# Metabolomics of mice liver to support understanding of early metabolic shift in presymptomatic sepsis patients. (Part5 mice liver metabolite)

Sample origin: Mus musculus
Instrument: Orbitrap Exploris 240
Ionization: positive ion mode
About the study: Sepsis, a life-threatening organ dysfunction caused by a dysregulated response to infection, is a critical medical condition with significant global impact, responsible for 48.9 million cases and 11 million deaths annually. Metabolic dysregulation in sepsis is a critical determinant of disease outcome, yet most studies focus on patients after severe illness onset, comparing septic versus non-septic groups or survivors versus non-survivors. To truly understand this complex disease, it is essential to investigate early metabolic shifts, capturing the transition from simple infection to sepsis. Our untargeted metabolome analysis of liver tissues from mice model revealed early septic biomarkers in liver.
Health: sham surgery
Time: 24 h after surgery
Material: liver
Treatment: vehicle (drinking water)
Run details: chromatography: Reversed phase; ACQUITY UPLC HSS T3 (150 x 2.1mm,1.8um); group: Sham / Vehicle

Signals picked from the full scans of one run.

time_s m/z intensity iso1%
406 519.720 1.2e6 52
406 362.208 1.0e6 21
406 86.096 8.8e5 -
406 626.388 6.7e5 -
406 786.458 5.9e5 -
406 913.278 5.5e5 -
406 491.256 5.0e5 -
406 616.346 4.1e5 -
406 800.429 4.1e5 -
406 166.086 2.1e5 -
407 564.359 1.7e6 -
407 303.132 1.6e6 -
407 824.500 8.9e5 83
407 309.145 8.8e5 33
407 291.134 7.8e5 -
407 782.955 6.1e5 -
407 472.782 5.8e5 -
407 796.436 4.7e5 93
407 613.835 4.6e5 -
407 495.759 4.4e5 -
407 583.030 4.3e5 -
407 813.201 4.2e5 -
407 783.098 3.7e5 -
407 315.105 2.9e5 -
407 822.440 2.9e5 -
407 233.102 2.5e5 -
407 684.384 2.4e5 -
407 117.070 2.3e5 -
407 680.359 1.9e5 -
407 530.330 8.9e5 36
407 491.956 6.9e5 62
407 623.838 4.0e5 -
407 812.949 3.8e5 -
407 768.429 2.0e5 -
407 215.125 1.9e5 -
407 813.701 1.9e5 -
408 306.145 1.7e6 -
408 677.858 1.0e6 83
408 435.228 9.6e5 -
408 572.814 9.2e5 52
408 423.258 8.6e5 -
408 457.209 7.6e5 -
408 577.640 7.1e5 85
408 617.675 4.8e5 72
408 193.143 4.3e5 -
408 640.829 3.8e5 -
408 347.172 3.5e5 -
408 556.809 3.0e5 77
408 744.912 2.4e5 -
408 865.956 2.1e5 -
408 117.091 2.0e5 -
409 643.661 1.1e6 103
409 295.129 8.1e5 -
409 213.160 6.5e5 -
409 835.619 4.0e5 -
409 522.304 3.2e5 -
409 488.308 3.0e5 -
409 594.317 2.9e5 -
409 858.463 2.5e5 -
409 713.632 2.3e5 -
409 665.203 2.1e5 -
409 681.705 1.3e6 99
409 533.314 7.5e5 83
409 632.377 7.2e5 -
409 839.473 6.7e5 93
409 847.468 6.3e5 88
409 316.692 6.2e5 -
409 276.134 4.4e5 -
409 472.765 4.3e5 -
409 340.163 4.1e5 -
409 835.454 4.0e5 -
409 716.104 2.8e5 -
409 792.290 2.5e5 -
409 792.094 2.4e5 -
410 608.385 1.0e6 -
410 696.796 1.0e6 -
410 718.883 9.5e5 94
410 673.791 8.7e5 -
410 271.108 7.8e5 -
410 316.223 7.0e5 -
410 673.589 6.9e5 -
410 696.997 5.8e5 -
410 673.991 5.7e5 -
410 673.391 4.8e5 -
410 841.735 4.4e5 -
410 644.689 4.3e5 -
410 773.423 4.1e5 -
410 338.205 4.1e5 -
410 580.831 4.0e5 -
410 653.969 3.8e5 -
410 841.987 3.4e5 -
410 399.697 3.1e5 48
410 433.248 3.1e5 -
410 652.014 3.0e5 132
410 567.312 1.8e5 -
410 644.519 1.8e5 -
410 854.476 1.5e6 95
410 569.986 1.2e6 99
410 557.334 1.1e6 36
410 696.596 9.8e5 -
410 604.009 9.3e5 104
410 714.387 8.5e5 98
410 631.817 8.0e5 -
410 188.128 7.0e5 -
410 498.832 5.7e5 60
410 714.901 4.9e5 107
410 528.790 4.8e5 -
410 696.397 4.6e5 -
410 479.591 4.5e5 105
410 603.344 4.3e5 -
410 580.665 4.0e5 -
410 572.340 3.7e5 -
410 152.107 3.1e5 -
410 697.198 2.9e5 -
410 465.213 2.7e5 -
410 153.091 2.6e5 -
410 758.919 2.5e5 72
410 317.126 2.4e5 -
410 653.767 2.3e5 -
410 759.170 2.3e5 -
410 125.096 2.1e5 -
410 803.731 2.1e5 -
411 635.169 7.2e5 -
411 387.260 6.7e5 -
411 635.371 5.9e5 -
411 668.113 5.0e5 67
411 793.959 4.8e5 -
411 312.132 4.1e5 -
411 793.709 3.9e5 94
411 409.242 3.5e5 -
411 795.065 3.3e5 -
411 787.410 3.3e5 -
411 832.961 2.9e5 -
411 803.587 2.2e5 -
411 654.360 2.2e5 -
411 803.447 2.0e5 -
411 628.350 1.9e5 -
412 514.335 1.5e6 -
412 472.313 1.2e6 -
412 342.143 9.1e5 -
412 515.737 8.6e5 -
412 350.207 6.4e5 -
412 571.356 5.5e5 -
412 583.807 4.5e5 -
412 667.862 4.4e5 -
412 722.932 4.0e5 97
412 173.117 3.8e5 -
412 372.189 3.4e5 -
412 890.481 3.3e5 -
412 717.446 2.0e5 -
412 172.133 1.6e6 11
412 488.813 1.2e6 53
412 623.317 1.1e6 74
412 226.141 9.0e5 -
412 155.107 8.2e5 -
412 607.819 7.3e5 -
412 652.413 6.1e5 -
412 521.240 5.2e5 58
412 703.390 4.0e5 -
412 109.101 3.9e5 -
412 834.441 3.7e5 -
412 806.927 3.3e5 72
412 608.070 3.3e5 -
412 602.314 3.2e5 -
412 809.752 2.8e5 132
412 326.709 2.8e5 -
412 491.270 2.8e5 -
412 807.179 2.6e5 -
412 645.744 2.2e5 -
413 582.659 1.5e6 92
413 575.354 1.1e6 64
413 631.995 9.9e5 99
413 443.287 9.1e5 -
413 718.721 8.8e5 101
413 695.370 8.2e5 104
413 403.234 8.2e5 -
413 757.145 5.9e5 -
413 676.134 5.1e5 -
413 773.740 4.7e5 -
413 873.986 4.3e5 73
413 708.067 4.2e5 100
413 719.724 3.1e5 -
413 571.068 3.1e5 -
413 676.391 3.0e5 -
413 805.056 2.8e5 -
413 774.074 2.3e5 -
413 413.276 2.2e5 -
413 316.166 1.9e5 -
413 801.427 1.9e5 -
414 267.132 1.9e6 -
414 200.128 1.3e6 -
414 708.714 1.1e6 140
414 594.807 8.8e5 77
414 389.219 5.8e5 -
414 756.895 5.7e5 -
414 352.166 5.4e5 -
414 373.245 5.1e5 -
414 228.134 4.4e5 -
414 564.656 4.1e5 -
414 761.089 4.0e5 100
414 571.319 4.0e5 -
414 709.718 3.7e5 -
414 679.383 3.5e5 -
414 686.379 3.1e5 -
414 95.085 2.9e5 -
414 736.897 2.8e5 -
414 741.907 2.7e5 -
414 395.226 2.2e5 -
414 521.290 2.2e5 -
414 456.282 1.6e6 -
414 678.981 7.0e5 -
414 679.180 7.0e5 -
414 316.223 6.2e5 -
414 696.870 5.7e5 90
414 331.163 5.3e5 -
414 848.474 4.4e5 -
414 357.236 3.4e5 -
414 653.172 3.1e5 -
414 447.266 2.7e5 -
414 703.702 2.6e5 -
414 403.255 2.4e5 -
414 659.363 2.2e5 -
415 489.365 1.8e6 -
415 335.137 6.6e5 -
415 811.871 5.9e5 -
415 638.369 4.7e5 74
415 173.081 4.5e5 -
415 811.672 4.1e5 -
415 72.081 4.0e5 -
415 653.572 2.7e5 -
415 636.697 2.7e5 -
415 366.202 2.4e5 -
416 784.753 1.0e6 123
416 340.163 6.0e5 -
416 362.211 4.2e5 -
416 686.719 4.2e5 -
416 832.129 3.0e5 -
416 628.367 2.8e5 -
416 451.255 2.3e5 -
416 863.432 2.2e5 -
416 753.908 2.2e5 -
416 812.271 2.1e5 -
416 836.467 1.9e5 -
416 492.237 1.3e6 56
416 343.165 1.2e6 -
416 276.181 1.1e6 -
416 665.380 1.1e6 105
416 733.085 1.0e6 117
416 575.337 8.3e5 88
416 530.301 7.7e5 -
416 360.213 7.6e5 -
416 364.222 7.4e5 -
416 689.711 7.0e5 119
416 421.243 6.9e5 -
416 564.300 6.9e5 -
416 379.249 6.3e5 -
416 435.260 4.7e5 -
416 562.838 4.1e5 -
416 812.423 4.1e5 -
416 332.218 4.0e5 -
416 656.013 3.6e5 133
416 934.514 3.2e5 -
416 498.804 3.1e5 -
416 748.007 3.1e5 -
416 934.256 3.1e5 109
416 759.653 2.9e5 -
416 408.250 2.6e5 -
416 735.158 2.2e5 -
416 676.894 1.9e5 -
416 169.086 1.8e5 -
417 539.645 1.8e6 68
417 615.363 1.4e6 -
417 585.988 1.4e6 102
417 808.964 1.2e6 99
417 594.016 1.2e6 -
417 615.765 9.0e5 -
417 541.821 8.9e5 57
417 526.300 6.6e5 55
417 878.478 6.4e5 120
417 615.965 5.5e5 -
417 227.175 4.0e5 -
417 789.759 2.3e5 -
417 734.908 2.1e5 -
418 615.564 1.3e6 -
418 180.102 1.3e6 -
418 786.963 1.0e6 -
418 786.713 9.7e5 -
418 615.163 8.4e5 -
418 933.465 6.7e5 -
418 933.582 4.8e5 -
418 557.334 4.6e5 -
418 646.367 4.4e5 -
418 794.378 3.8e5 103
418 798.667 2.9e5 -
418 780.429 2.7e5 -
418 115.075 2.5e5 -
418 374.229 2.5e5 -
418 317.125 2.3e5 -
418 346.234 9.8e5 -
418 440.266 7.8e5 -
418 437.274 7.7e5 -
418 933.405 7.1e5 -
418 382.176 6.4e5 -
418 933.226 6.4e5 -
418 639.848 5.4e5 93
418 771.158 3.2e5 -
418 933.641 3.0e5 -
418 842.779 2.3e5 -
419 311.142 1.8e6 -
419 497.790 1.1e6 53
419 350.208 1.1e6 -
419 933.287 8.2e5 -
419 933.346 6.9e5 -
419 372.190 6.1e5 -
419 401.262 6.1e5 -
419 933.525 5.3e5 -
419 197.117 4.2e5 -
419 237.110 2.9e5 -
420 902.291 1.9e6 -
420 618.098 1.9e6 107
420 709.017 1.6e6 -
420 823.795 1.6e6 153
420 901.747 1.5e6 -
420 618.888 1.4e6 66
420 827.267 1.4e6 -
420 763.786 1.1e6 -
420 320.207 1.1e6 -
420 557.283 1.0e6 74
420 765.016 1.0e6 -
420 763.019 9.9e5 -
420 767.549 9.6e5 -
420 901.656 8.8e5 -
420 828.765 8.8e5 -
420 831.177 8.7e5 87
420 902.381 8.3e5 -
420 826.519 8.2e5 -
420 831.346 8.1e5 -
420 213.160 7.5e5 -
420 708.660 7.4e5 130
420 767.704 6.8e5 -
420 704.657 6.8e5 -
420 827.433 6.5e5 79
420 831.262 6.4e5 -
420 767.474 6.4e5 -
420 763.863 6.3e5 60
420 704.405 6.2e5 -
420 828.599 6.2e5 -
420 767.626 5.5e5 -
420 902.473 5.3e5 -
420 903.926 5.3e5 -
420 700.374 5.1e5 -
420 872.518 4.8e5 -
420 760.897 4.6e5 -
420 807.482 4.4e5 -
420 767.241 4.3e5 -
420 904.106 3.6e5 -
420 829.017 3.5e5 -
420 825.600 3.5e5 -
420 580.009 3.4e5 -
420 828.515 3.3e5 134
420 767.782 3.2e5 -
420 903.748 2.9e5 -
420 760.398 2.9e5 -
420 632.083 2.7e5 -
420 766.555 2.5e5 -
420 710.445 2.5e5 -
420 712.870 2.5e5 -
420 708.408 2.0e5 -
420 772.707 1.9e6 -
420 772.457 1.7e6 -
420 708.732 1.6e6 57
420 764.940 9.3e5 -
420 772.205 8.8e5 -
420 765.094 8.6e5 -
420 831.425 8.5e5 -
420 772.959 7.8e5 -
420 417.250 7.1e5 -
420 767.394 6.9e5 -
420 765.172 6.9e5 -
420 423.275 6.6e5 -
420 299.110 6.3e5 -
420 828.683 6.3e5 -
420 789.181 6.0e5 -
420 302.207 6.0e5 -
420 352.166 5.5e5 -
420 830.264 4.6e5 -
420 709.373 4.0e5 -
420 767.856 3.7e5 -
420 675.039 3.5e5 179
420 797.166 3.5e5 -
420 831.678 3.3e5 -
420 709.304 2.9e5 -
420 736.397 2.7e5 -
421 585.372 1.4e6 -
421 522.959 9.8e5 -
421 627.751 8.9e5 -
421 522.792 7.6e5 -
421 227.212 6.3e5 -
421 522.625 6.3e5 56
421 802.811 5.8e5 -
